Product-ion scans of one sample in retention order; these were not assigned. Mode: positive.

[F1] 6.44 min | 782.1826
<pre>
(173.118 16%),
(298.084 28%),
(299.077 15%),
(355.067 18%),
(356.069 19%),
(357.070 50%),
(360.030 15%),
(371.096 32%),
(373.100 20%),
(374.096 19%),
(429.086 15%),
(445.119 15%),
(447.130 39%),
(448.113 17%),
(471.255 16%),
(507.113 17%),
(608.429 17%),
(782.193 100%)
</pre>

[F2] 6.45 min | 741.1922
<pre>
(167.052 16%),
(225.038 22%),
(239.095 31%),
(281.049 16%),
(299.060 100%),
(300.064 42%),
(355.069 45%),
(356.061 18%),
(359.024 18%),
(361.016 15%),
(415.033 22%),
(429.090 67%),
(430.083 13%),
(431.083 34%),
(503.108 66%),
(504.116 29%),
(505.108 35%),
(506.113 23%)
</pre>

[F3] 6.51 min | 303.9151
<pre>
(133.095 20%),
(191.066 13%),
(191.910 19%),
(204.090 12%),
(209.899 17%),
(216.886 12%),
(217.003 12%),
(218.905 23%),
(235.892 29%),
(236.887 35%),
(252.904 68%),
(267.202 14%),
(280.899 100%),
(281.079 16%),
(281.898 38%),
(282.894 16%),
(294.095 20%),
(298.909 13%)
</pre>

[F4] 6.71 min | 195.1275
<pre>
(89.053 100%),
(90.059 6%),
(107.064 19%),
(126.066 5%),
(133.081 35%),
(135.089 6%),
(136.087 5%),
(138.063 5%),
(151.097 9%),
(152.934 6%),
(152.976 8%),
(154.929 14%),
(167.059 7%),
(170.943 10%),
(171.944 5%),
(172.941 15%),
(177.108 16%),
(188.954 8%)
</pre>

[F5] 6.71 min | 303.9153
<pre>
(133.977 9%),
(191.889 12%),
(230.872 10%),
(232.878 14%),
(234.889 50%),
(236.903 19%),
(244.889 19%),
(252.902 32%),
(253.927 10%),
(260.904 8%),
(262.892 18%),
(279.915 10%),
(280.901 100%),
(281.904 23%),
(282.897 44%),
(299.909 8%),
(300.906 8%),
(302.172 8%)
</pre>

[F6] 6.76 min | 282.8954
<pre>
(89.055 17%),
(116.969 10%),
(148.959 14%),
(156.984 10%),
(177.108 9%),
(210.899 12%),
(215.889 12%),
(233.897 40%),
(238.875 31%),
(239.152 10%),
(240.113 9%),
(243.881 27%),
(259.168 9%),
(259.901 16%),
(261.894 100%),
(279.911 22%),
(281.074 10%),
(281.134 17%)
</pre>

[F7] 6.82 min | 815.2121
<pre>
(149.042 7%),
(167.051 7%),
(221.085 8%),
(225.040 20%),
(239.095 17%),
(281.054 11%),
(285.016 10%),
(299.063 42%),
(300.065 18%),
(301.061 7%),
(355.071 100%),
(356.072 29%),
(357.071 20%),
(359.026 11%),
(415.036 9%),
(429.087 12%),
(503.111 9%),
(504.111 9%)
</pre>

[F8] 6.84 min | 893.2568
<pre>
(223.059 29%),
(225.041 20%),
(239.093 14%),
(285.008 17%),
(297.084 21%),
(299.061 38%),
(355.068 100%),
(356.070 35%),
(357.066 29%),
(359.028 23%),
(371.100 85%),
(372.103 25%),
(373.093 17%),
(429.087 32%),
(445.116 44%),
(446.123 26%),
(447.118 14%),
(815.216 14%)
</pre>

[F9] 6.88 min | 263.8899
<pre>
(119.054 8%),
(150.955 12%),
(213.868 14%),
(216.899 9%),
(220.166 7%),
(220.885 7%),
(228.897 15%),
(232.880 6%),
(233.876 6%),
(234.889 7%),
(240.975 7%),
(242.962 6%),
(244.884 11%),
(251.912 10%),
(254.901 11%),
(260.877 9%),
(262.132 100%),
(263.888 21%)
</pre>

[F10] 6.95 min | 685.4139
<pre>
(285.128 9%),
(310.929 9%),
(327.813 12%),
(337.105 9%),
(401.129 10%),
(415.156 9%),
(445.297 8%),
(465.515 12%),
(502.945 8%),
(513.259 35%),
(569.316 40%),
(570.316 16%),
(613.667 8%),
(614.019 10%),
(625.383 100%),
(626.388 47%),
(627.386 9%),
(637.008 12%)
</pre>

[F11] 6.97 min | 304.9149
<pre>
(206.999 19%),
(211.891 24%),
(232.877 25%),
(234.897 87%),
(236.902 32%),
(244.883 23%),
(250.889 19%),
(252.903 59%),
(253.055 18%),
(254.899 22%),
(262.888 60%),
(264.899 23%),
(268.902 33%),
(280.898 100%),
(281.896 40%),
(282.898 82%),
(298.910 53%),
(303.144 39%)
</pre>

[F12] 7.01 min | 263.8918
<pre>
(102.962 10%),
(147.072 8%),
(175.879 9%),
(194.858 8%),
(216.882 20%),
(223.955 8%),
(225.888 8%),
(230.864 7%),
(234.898 12%),
(235.890 14%),
(236.908 8%),
(239.964 8%),
(240.871 8%),
(252.912 26%),
(256.874 13%),
(258.883 12%),
(262.133 100%),
(262.169 9%)
</pre>

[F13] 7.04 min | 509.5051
<pre>
(125.087 11%),
(136.121 15%),
(244.243 10%),
(253.262 16%),
(254.247 41%),
(255.252 12%),
(271.273 13%),
(281.330 11%),
(282.282 33%),
(299.306 29%),
(318.799 10%),
(444.807 10%),
(483.818 11%),
(485.824 13%),
(487.812 23%),
(489.809 27%),
(507.229 17%),
(509.509 100%)
</pre>

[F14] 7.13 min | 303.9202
<pre>
(193.905 15%),
(219.892 10%),
(225.148 9%),
(234.880 10%),
(236.906 23%),
(250.887 14%),
(251.908 27%),
(252.907 34%),
(254.913 13%),
(262.891 47%),
(263.883 14%),
(264.887 21%),
(270.913 9%),
(280.897 100%),
(282.894 43%),
(298.914 11%),
(299.908 14%),
(300.906 12%)
</pre>

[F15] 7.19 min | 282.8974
<pre>
(85.092 9%),
(134.093 8%),
(159.054 8%),
(192.959 10%),
(193.892 9%),
(216.878 11%),
(218.872 8%),
(220.870 15%),
(231.877 10%),
(233.896 29%),
(234.895 9%),
(243.882 47%),
(251.908 11%),
(256.889 15%),
(261.894 100%),
(263.873 18%),
(264.886 12%),
(279.906 33%)
</pre>

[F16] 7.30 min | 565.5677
<pre>
(152.035 9%),
(162.996 9%),
(209.121 9%),
(281.303 23%),
(282.277 55%),
(283.286 26%),
(299.305 45%),
(309.332 9%),
(310.306 33%),
(311.320 13%),
(327.293 14%),
(327.341 50%),
(329.065 9%),
(395.270 11%),
(484.008 11%),
(512.686 9%),
(522.019 9%),
(565.572 100%)
</pre>

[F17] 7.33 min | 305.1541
<pre>
(191.062 3%),
(191.886 7%),
(207.877 3%),
(216.875 5%),
(230.868 4%),
(234.893 4%),
(252.903 6%),
(254.907 11%),
(262.895 8%),
(263.854 3%),
(264.889 6%),
(265.931 3%),
(280.902 19%),
(282.900 8%),
(298.915 6%),
(303.078 4%),
(303.128 5%),
(305.157 100%)
</pre>

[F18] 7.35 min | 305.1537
<pre>
(191.881 5%),
(194.874 4%),
(208.096 4%),
(209.879 6%),
(209.896 8%),
(234.899 5%),
(237.893 4%),
(246.078 4%),
(250.886 7%),
(251.879 4%),
(252.899 9%),
(253.906 5%),
(264.879 4%),
(280.900 21%),
(281.906 9%),
(282.893 8%),
(298.909 11%),
(305.156 100%)
</pre>

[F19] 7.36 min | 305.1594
<pre>
(133.097 4%),
(191.897 4%),
(193.857 5%),
(193.882 4%),
(218.893 4%),
(225.103 4%),
(234.908 5%),
(244.886 9%),
(248.848 4%),
(252.905 14%),
(254.904 6%),
(264.887 4%),
(280.894 15%),
(281.897 7%),
(282.899 7%),
(298.915 12%),
(303.137 5%),
(305.157 100%)
</pre>

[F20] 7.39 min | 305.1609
<pre>
(175.894 17%),
(186.983 14%),
(190.853 16%),
(191.857 17%),
(207.869 21%),
(209.873 22%),
(211.889 27%),
(216.886 24%),
(234.885 20%),
(236.918 21%),
(239.984 20%),
(252.907 25%),
(262.879 15%),
(280.876 28%),
(280.900 100%),
(282.895 49%),
(298.911 63%),
(300.909 19%)
</pre>

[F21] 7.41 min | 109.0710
<pre>
(108.070 11%),
(108.511 8%),
(109.006 6%),
(109.072 100%)
</pre>

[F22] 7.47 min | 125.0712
<pre>
(75.929 4%),
(83.052 5%),
(84.042 6%),
(84.939 5%),
(104.944 4%),
(112.924 4%),
(115.960 32%),
(116.923 4%),
(116.966 27%),
(117.954 5%),
(118.915 3%),
(119.955 8%),
(123.087 6%),
(125.074 100%)
</pre>

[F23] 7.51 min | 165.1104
<pre>
(83.054 17%),
(98.092 6%),
(107.056 11%),
(107.079 9%),
(115.960 5%),
(123.085 17%),
(124.081 7%),
(125.960 3%),
(136.093 7%),
(148.085 38%),
(165.110 100%)
</pre>

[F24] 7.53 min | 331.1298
<pre>
(150.088 10%),
(226.891 13%),
(246.863 9%),
(258.128 15%),
(264.872 13%),
(266.872 10%),
(268.863 9%),
(271.071 15%),
(282.878 14%),
(283.129 10%),
(284.879 16%),
(286.879 12%),
(287.110 10%),
(288.085 9%),
(299.068 30%),
(314.092 28%),
(329.113 100%),
(331.131 44%)
</pre>

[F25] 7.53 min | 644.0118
<pre>
(133.965 7%),
(171.939 7%),
(216.846 6%),
(221.138 10%),
(264.860 6%),
(271.022 7%),
(335.011 8%),
(338.302 8%),
(399.276 7%),
(401.306 7%),
(402.173 7%),
(405.232 8%),
(479.749 9%),
(498.801 7%),
(580.737 8%),
(582.014 7%),
(603.927 11%),
(644.009 100%)
</pre>

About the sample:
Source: Homo sapiens
Acquired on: maXis
Clinical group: healthy
Material: urine
Data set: DrugMetabolism
